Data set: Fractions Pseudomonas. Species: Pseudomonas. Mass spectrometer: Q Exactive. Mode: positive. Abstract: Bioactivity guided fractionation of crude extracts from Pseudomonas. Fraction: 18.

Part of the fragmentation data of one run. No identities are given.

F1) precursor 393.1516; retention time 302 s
mz,intensity
250.0054,244
251.0135,42
263.0130,140
333.0915,332
361.0863,302
375.1384,999
393.1513,584

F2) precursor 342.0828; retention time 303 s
mz,intensity
160.0426,267
161.0460,183
162.0378,274
163.0414,159
186.0580,324
187.0614,353
188.0530,318
189.0568,335
190.0318,193
191.0351,365
192.0264,145
193.0308,296
268.2629,51
342.0822,999

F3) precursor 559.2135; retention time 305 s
mz,intensity
112.0215,125
158.0271,157
173.0710,235
200.0945,89
258.0999,138
264.0207,134
266.1322,100
277.0288,333
291.0788,169
323.0517,247
361.1232,203
479.2461,76
515.2222,999
559.2056,118

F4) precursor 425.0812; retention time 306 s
mz,intensity
129.0698,32
131.0491,337
133.0287,33
175.0750,106
190.0318,63
191.0343,34
273.1801,34
289.0517,36
324.0214,338
325.0312,30
326.0175,171
407.0688,86
407.1294,173
425.0782,999

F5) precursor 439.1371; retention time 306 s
mz,intensity
129.0697,100
143.0855,43
171.1170,22
229.0525,36
236.9974,23
248.9979,34
250.0056,148
263.0136,50
291.0445,47
337.0288,88
338.0368,23
403.0760,82
407.0707,140
421.1234,999

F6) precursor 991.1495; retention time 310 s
mz,intensity
309.0157,51
311.9615,90
313.9779,155
324.9939,163
343.0048,523
420.0198,72
438.0304,348
452.0031,93
520.1100,41
522.1242,451
545.1929,45
561.1715,376
605.1617,999
606.1633,46

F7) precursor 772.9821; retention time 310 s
mz,intensity
287.9805,65
298.9958,29
301.0128,44
303.9569,241
309.0168,27
311.9622,23
313.9771,35
317.9366,40
324.9928,60
327.0273,147
343.0049,584
386.9946,999
405.0063,29
772.9824,127

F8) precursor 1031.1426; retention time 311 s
mz,intensity
257.2268,21
325.9396,125
337.9974,21
349.0095,161
364.9866,354
382.9983,103
406.9832,25
407.9808,35
408.9765,999
409.9764,21
482.9410,22
794.9640,324

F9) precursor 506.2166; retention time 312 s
mz,intensity
85.1012,37
121.0283,30
178.0320,486
190.0318,102
208.0426,28
223.0966,24
326.0845,36
358.1109,34
410.1777,36
448.1907,47
470.2002,54
474.1888,25
488.2083,120
506.2169,999

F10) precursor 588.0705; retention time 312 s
mz,intensity
137.0053,87
163.0212,86
190.0317,113
208.0424,173
234.0040,999
261.9988,113
266.1041,54
281.0917,153
282.0578,240
309.0683,234
327.0792,211
381.0359,137
382.0445,54
588.0698,94

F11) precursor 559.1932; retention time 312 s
mz,intensity
158.0270,122
178.0495,465
236.0741,117
264.0213,100
277.0290,356
288.1953,210
298.1458,195
299.1500,123
302.1738,140
318.2056,175
361.1226,178
515.2216,999
541.3160,242
559.1939,505

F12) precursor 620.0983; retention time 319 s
mz,intensity
115.9749,47
120.0445,39
137.0053,214
146.0271,80
191.0399,86
202.0312,75
208.0424,572
222.0584,76
230.0269,129
234.0041,317
235.0118,260
261.9991,85
381.0358,782
382.0436,999

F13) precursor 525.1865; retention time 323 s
mz,intensity
81.0336,31
100.0215,999
102.0371,21
160.0249,23
175.0866,99
180.0475,106
190.0319,103
219.0587,42
221.0743,107
222.0042,21
279.0615,363
282.9664,65
346.1467,36
525.1877,23

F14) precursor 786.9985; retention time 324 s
mz,intensity
86.0966,22
124.9998,23
184.0730,410
301.9952,173
313.9790,30
317.9366,73
317.9733,340
324.9945,82
343.0044,314
357.0205,349
401.0099,999
402.0119,28
403.0104,23
787.0007,60

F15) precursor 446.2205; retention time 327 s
mz,intensity
120.0442,209
121.0477,49
178.0318,43
180.0270,90
190.0319,452
191.0351,439
192.0267,995
208.0425,187
209.0457,206
210.0372,475
249.1846,39
273.1842,72
428.2103,999
446.2211,101

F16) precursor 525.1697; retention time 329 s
mz,intensity
100.0213,57
191.1067,28
250.0054,956
251.0131,321
261.1843,132
275.1636,444
279.0619,27
280.9697,28
293.2101,148
525.1696,999

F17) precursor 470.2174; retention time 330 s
mz,intensity
120.0439,61
178.0321,128
190.0319,467
234.0382,60
267.0853,63
273.1838,62
291.1752,152
309.1309,43
317.2099,65
335.1667,276
351.1789,106
434.1953,837
452.2196,150
470.2166,999

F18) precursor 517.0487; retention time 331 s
mz,intensity
100.0215,38
175.0864,209
190.0318,154
221.0746,170
259.0091,40
260.0160,34
261.0057,48
294.9858,87
295.9877,21
296.9822,999
499.1907,33
517.0468,140

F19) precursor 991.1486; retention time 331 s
mz,intensity
309.0171,32
311.9608,64
313.9777,116
324.9940,115
343.0049,441
420.0206,56
438.0307,283
452.0040,67
502.0976,41
522.1243,366
561.1715,328
604.1642,32
605.1616,999
606.1645,43

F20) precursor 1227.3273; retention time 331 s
mz,intensity
311.9610,77
313.9783,129
324.9945,132
343.0045,459
420.0218,55
438.0301,331
452.0073,48
522.1249,409
545.1934,44
561.1713,273
604.1631,54
605.1615,999
606.1614,67
991.1412,54

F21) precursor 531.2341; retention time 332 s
mz,intensity
90.0371,26
97.0647,30
100.0215,53
118.0320,380
120.0442,26
178.0323,34
190.0320,23
206.0271,103
219.0587,999
237.0690,224
279.1397,33
378.2096,20
531.2365,35

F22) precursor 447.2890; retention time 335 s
mz,intensity
120.0444,166
121.0475,67
180.0271,82
190.0320,234
191.0353,256
192.0266,905
193.0304,516
208.0432,81
209.0454,108
210.0375,361
211.0410,280
274.1879,72
389.2470,74
429.2111,999

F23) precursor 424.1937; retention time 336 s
mz,intensity
120.0443,92
137.0052,97
190.0318,371
201.0906,184
264.0168,37
272.1765,179
288.1954,74
305.1568,60
351.0392,52
363.0403,117
377.0550,40
390.2062,52
392.0792,550
424.1949,999

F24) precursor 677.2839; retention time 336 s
mz,intensity
190.0308,60
200.9586,52
224.2439,51
249.1838,55
279.1576,111
308.0995,57
441.0979,85
467.1278,65
527.3931,52
568.1202,59
659.2430,197
677.2832,999

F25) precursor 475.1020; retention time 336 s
mz,intensity
190.0319,191
223.1703,131
236.1724,125
239.1174,171
250.0064,172
263.0137,512
268.2281,119
319.0403,198
425.1951,129
443.0575,177
457.1838,685
458.0819,999
460.0860,222
475.0966,901

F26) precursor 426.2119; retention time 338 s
mz,intensity
120.0442,39
190.0319,999
203.1066,25
273.1843,181
274.1561,23
279.1048,27
307.1352,23
327.0918,22
394.0758,28
398.1781,278
426.2101,390

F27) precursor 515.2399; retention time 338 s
mz,intensity
100.0215,35
175.0864,999
187.0866,76
190.0318,765
219.0584,43
221.0742,713
221.1531,36
261.1843,23
263.1633,42
279.0613,36
483.1598,40

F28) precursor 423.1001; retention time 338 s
mz,intensity
87.0441,31
100.0214,35
102.0173,41
173.0962,47
250.0061,77
252.0029,47
263.0135,119
321.0729,331
350.0377,88
361.0287,32
362.0365,181
376.0522,52
391.0760,999
423.0975,51

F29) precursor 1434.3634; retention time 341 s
mz,intensity
190.0321,170
313.9777,110
324.9940,62
343.0048,504
386.9946,69
438.0281,213
522.1242,322
561.1726,344
589.1610,166
605.1633,999
693.1366,112
794.1851,117
812.1924,55
991.1400,145

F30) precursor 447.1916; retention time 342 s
mz,intensity
120.0446,24
161.0963,20
190.0317,44
191.0356,47
192.0268,169
193.0308,88
208.0428,11
209.0451,11
210.0365,58
211.0411,47
263.0135,39
264.0219,43
429.2107,202
447.1981,999

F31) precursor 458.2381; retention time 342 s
mz,intensity
120.0442,30
178.0320,428
190.0319,999
249.1844,23
273.1842,71
426.2097,577

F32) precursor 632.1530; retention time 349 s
mz,intensity
75.0440,28
91.0573,169
152.0284,29
225.0420,35
285.0092,35
287.0075,105
301.0584,62
357.0685,138
358.0695,30
359.0656,55
373.0974,34
424.0063,999
483.1991,29
632.1542,301

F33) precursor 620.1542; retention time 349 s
mz,intensity
349.3123,40
412.0070,181
438.0264,55
506.8875,58
584.1771,155
620.1525,999

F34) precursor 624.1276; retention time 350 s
mz,intensity
296.0159,56
414.0451,22
415.0543,67
450.0222,999
451.0309,43
606.1171,141
624.1288,133

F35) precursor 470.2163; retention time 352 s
mz,intensity
178.0317,155
190.0319,504
207.0285,51
225.0382,48
234.0388,112
267.0857,44
273.1845,63
291.1756,241
305.1916,45
309.1314,113
317.1915,142
351.1790,177
434.1952,999
470.2149,989

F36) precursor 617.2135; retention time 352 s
mz,intensity
112.8560,29
178.0319,999
193.1348,25
310.0884,512
328.0993,120
367.3036,28
428.9703,29
440.1887,156
507.1031,25

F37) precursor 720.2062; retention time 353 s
mz,intensity
412.0070,252
425.0143,50
438.0217,280
494.0756,22
522.1151,80
622.2290,55
640.2364,169
676.2152,999
720.2012,26

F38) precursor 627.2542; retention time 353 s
mz,intensity
141.0692,20
248.9972,21
250.0053,80
263.0134,74
263.2001,220
264.0205,112
350.0361,61
353.0603,21
362.0370,148
365.0617,62
376.0531,61
391.0761,999
627.2530,328

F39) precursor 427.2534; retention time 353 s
mz,intensity
190.0321,501
191.0354,262
197.0119,185
213.0060,280
214.9859,549
229.0014,999
230.9805,165
232.9967,239
247.0118,201
265.0740,183
279.0892,140
281.0691,191
297.0629,208
427.2571,859

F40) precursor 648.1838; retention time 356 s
mz,intensity
167.1060,26
378.0446,48
412.0070,381
438.0237,104
494.0812,89
542.1248,84
594.1967,80
612.2061,262
630.1628,29
648.1836,999

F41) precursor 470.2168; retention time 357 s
mz,intensity
120.0440,23
178.0320,118
190.0320,380
234.0391,66
267.0846,49
273.1832,93
291.1748,131
309.1327,56
317.1914,78
351.1792,118
428.0002,29
434.1954,865
452.2047,76
470.2165,999

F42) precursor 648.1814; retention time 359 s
mz,intensity
134.0573,20
263.2003,18
315.2626,19
378.0469,30
412.0073,181
424.0085,20
438.0231,30
494.0815,72
542.1295,37
594.1952,18
612.2056,181
613.9482,18
630.2578,19
648.1805,999

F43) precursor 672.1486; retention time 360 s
mz,intensity
125.0961,22
155.0851,21
159.0802,19
227.1282,22
412.0070,518
501.0421,81
516.0941,21
538.0528,133
542.0852,24
594.1236,67
618.1614,22
636.1735,50
654.1380,182
672.1482,999

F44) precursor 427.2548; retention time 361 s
mz,intensity
190.0318,361
191.0359,234
197.0121,152
198.9908,122
213.0061,319
214.9852,568
229.0013,999
230.9805,114
232.9960,250
247.0116,293
265.0739,179
281.0685,185
297.0621,187
427.2563,770

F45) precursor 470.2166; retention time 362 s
mz,intensity
178.0317,91
190.0319,395
225.0396,66
234.0399,103
267.0865,67
273.1849,99
291.1765,161
305.1918,29
309.1308,70
317.1918,38
351.1796,112
434.1955,999
452.2036,76
470.2164,946

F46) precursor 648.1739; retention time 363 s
mz,intensity
167.1063,19
235.1689,111
412.0070,107
414.0039,96
438.0214,29
466.0371,23
494.0688,25
514.0972,37
522.1147,20
594.1931,28
610.1957,36
612.2015,122
630.1649,26
648.1719,999

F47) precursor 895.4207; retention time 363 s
mz,intensity
190.0321,251
208.0423,21
273.1847,85
426.2092,278
433.1961,54
434.1955,999
444.2212,58
452.2055,227

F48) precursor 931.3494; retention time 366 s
mz,intensity
190.0322,41
203.1066,35
271.1699,37
273.1840,292
418.0545,37
429.9538,53
488.1326,44
587.1519,36
589.1623,928
591.1796,324
607.1711,289
659.1493,36
677.1632,49
895.3284,999

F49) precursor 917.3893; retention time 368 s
mz,intensity
178.0318,999
179.0398,311
183.0474,53
190.0317,588
208.0422,649
297.1496,103
393.9906,52
426.2103,516
428.1726,371
444.2215,349
446.1748,60
456.1652,196
474.1758,246
736.6444,57

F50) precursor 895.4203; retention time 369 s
mz,intensity
190.0316,264
273.1844,97
363.3370,21
426.2094,291
433.1987,63
434.1951,999
444.2211,74
452.2070,295
544.1194,23
652.8273,22

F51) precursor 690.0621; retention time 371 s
mz,intensity
175.0866,219
190.0319,163
221.0748,51
434.0181,113
469.9944,999
690.0603,25

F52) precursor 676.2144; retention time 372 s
mz,intensity
167.1067,31
378.0469,39
412.0066,299
424.0058,14
425.0150,55
430.0775,33
438.0222,106
451.0357,21
494.0741,71
522.1158,58
542.1288,54
622.2272,79
640.2363,191
676.2140,999

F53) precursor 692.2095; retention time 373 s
mz,intensity
175.0863,199
190.0317,122
273.8737,32
412.0063,56
436.0130,43
455.9838,29
464.0410,39
471.9916,938
517.5384,32
588.9280,32
638.2244,147
661.1976,36
674.1992,999
677.0403,33

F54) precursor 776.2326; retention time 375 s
mz,intensity
91.0573,727
167.0553,275
223.0633,320
225.0433,206
227.0228,63
268.9780,118
281.0517,113
285.0091,583
299.0607,825
303.0185,67
355.0699,999
359.0282,579
371.0996,230
429.0871,154

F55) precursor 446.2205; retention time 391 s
mz,intensity
120.0443,186
121.0479,42
178.0320,21
180.0279,65
190.0319,473
191.0352,447
192.0265,945
208.0427,178
209.0458,140
210.0372,354
249.1856,65
273.1836,48
428.2105,999
446.2198,116

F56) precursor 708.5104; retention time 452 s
mz,intensity
107.0449,20
327.0785,153
350.7235,22
383.1402,372
418.7768,22
432.4261,21
439.2032,602
495.2658,999
551.3275,390
597.1440,26
607.3906,397
663.4553,292

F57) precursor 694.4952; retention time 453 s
mz,intensity
327.0779,204
383.1394,394
439.2027,691
439.2607,31
495.2652,999
551.3284,452
573.7947,21
607.3904,502
663.4542,341
682.9017,21
